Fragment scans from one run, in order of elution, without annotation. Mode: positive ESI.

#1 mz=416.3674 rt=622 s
150.068	22
151.076	100
152.081	15
177.091	5
191.108	19
416.367	23

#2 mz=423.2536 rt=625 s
81.071	7
95.087	7
97.102	8
109.101	5
123.119	5
134.984	14
152.996	49
162.980	45
165.093	5
175.151	5
180.991	100
199.001	15
237.053	10
421.206	5
421.351	4

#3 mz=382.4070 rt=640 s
81.071	4
83.086	1
85.103	2
88.077	2
102.094	2
107.052	1
109.102	2
116.108	1
117.071	1
121.101	2
131.087	1
135.119	1
147.121	2
157.101	2
163.149	1
242.252	2
270.280	2
284.296	1
382.406	100

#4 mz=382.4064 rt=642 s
81.071	3
83.086	4
95.087	8
121.102	4
135.118	3
147.117	5
149.132	5
161.134	3
173.135	3
175.114	3
223.100	3
298.315	3
382.406	100

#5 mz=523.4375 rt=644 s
264.270	22
265.271	3
268.305	4
270.281	5
284.294	5
506.537	8
507.533	3
508.509	7
523.436	100

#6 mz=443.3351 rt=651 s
179.067	5
259.035	5
315.097	6
333.116	9
443.337	100

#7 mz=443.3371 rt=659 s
177.168	4
259.038	5
315.098	6
333.106	8
389.171	5
443.335	100

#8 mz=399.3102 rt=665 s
88.077	3
121.105	3
135.117	3
147.118	4
161.136	3
396.423	33
397.333	3
397.425	21
399.310	100

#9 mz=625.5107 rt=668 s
477.991	4
540.007	12
558.020	6
622.032	100
623.035	26

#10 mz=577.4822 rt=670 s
95.085	2
255.236	2
310.286	2
575.414	12
577.483	100

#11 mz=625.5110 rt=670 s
477.991	5
540.008	12
622.032	100
623.035	26

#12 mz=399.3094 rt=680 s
191.000	4
191.149	6
208.038	5
352.681	12
353.179	5
399.310	100

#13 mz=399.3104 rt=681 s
115.964	6
352.679	11
353.181	7
399.310	100

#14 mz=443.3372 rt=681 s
179.066	8
259.040	5
264.111	4
315.098	6
352.677	24
353.185	14
353.680	13
354.178	10
354.686	4
389.172	8
403.200	4
443.336	100

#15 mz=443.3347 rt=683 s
179.068	5
352.683	28
353.182	6
353.682	9
389.175	6
443.336	100

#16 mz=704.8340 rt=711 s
59.053	14
87.043	14
117.091	38
157.104	21
174.071	20
175.130	15
186.126	33
215.146	14
232.117	12
233.172	17
261.135	14
313.194	15
351.227	19
365.141	100
371.244	15
380.251	15
389.254	33
409.269	28
409.770	21
438.289	43
438.784	26
447.290	45
448.296	14
467.308	48
467.818	21
496.334	34
496.832	17
505.338	34
525.353	20
525.850	15
554.875	15
563.381	44
612.422	16
621.421	36
679.462	32
680.475	16

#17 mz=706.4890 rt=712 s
115.072	3
157.107	3
174.076	5
175.132	3
186.130	3
203.095	3
232.113	3
313.194	3
351.229	4
365.137	25
366.143	10
371.237	3
380.251	13
389.252	5
409.275	6
438.287	4
438.788	4
447.293	5
467.315	5
467.807	7
496.324	5
496.832	4
505.334	6
506.343	3
525.351	5
525.856	3
563.378	9
583.390	3
621.419	7
622.417	3
655.364	3
679.467	9
680.479	4
706.488	100

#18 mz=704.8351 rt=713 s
99.075	14
117.093	35
157.124	19
175.132	35
186.124	21
215.146	14
261.134	17
273.192	16
313.204	13
365.138	100
389.243	25
409.273	39
409.768	17
438.290	20
438.793	13
447.293	25
448.289	14
467.311	41
467.813	21
496.333	32
497.334	14
505.342	22
506.336	18
524.339	15
563.384	37
583.882	19
621.419	29
622.450	15
679.463	25

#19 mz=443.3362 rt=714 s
115.959	7
179.070	7
259.037	5
315.096	10
333.105	6
389.167	9
443.336	100

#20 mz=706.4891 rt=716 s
87.044	2
99.082	2
117.092	4
157.120	2
175.133	4
186.123	3
215.144	3
244.162	2
331.210	2
351.229	3
365.138	21
366.139	3
371.241	2
380.251	6
389.249	6
400.258	2
409.268	6
409.775	2
438.290	6
438.790	3
447.292	7
467.310	5
467.816	4
496.333	5
496.832	4
505.334	4
525.347	3
525.861	3
545.369	2
554.878	3
563.376	6
583.397	2
621.424	5
679.463	5
680.451	2
706.490	100

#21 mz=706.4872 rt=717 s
115.075	2
117.091	4
157.103	2
174.074	2
175.133	3
186.125	5
233.180	2
313.198	3
342.218	4
351.224	2
365.135	29
366.141	5
380.245	3
380.745	2
389.253	6
400.265	2
409.269	4
409.772	3
438.289	5
438.800	3
447.293	6
467.312	9
467.816	4
496.332	4
496.832	4
505.335	6
506.341	2
525.344	5
525.852	3
554.379	3
563.383	6
583.394	3
621.420	5
679.460	8
680.461	3
706.490	100

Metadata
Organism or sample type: Homo sapiens
Instrument: maXis
Preparation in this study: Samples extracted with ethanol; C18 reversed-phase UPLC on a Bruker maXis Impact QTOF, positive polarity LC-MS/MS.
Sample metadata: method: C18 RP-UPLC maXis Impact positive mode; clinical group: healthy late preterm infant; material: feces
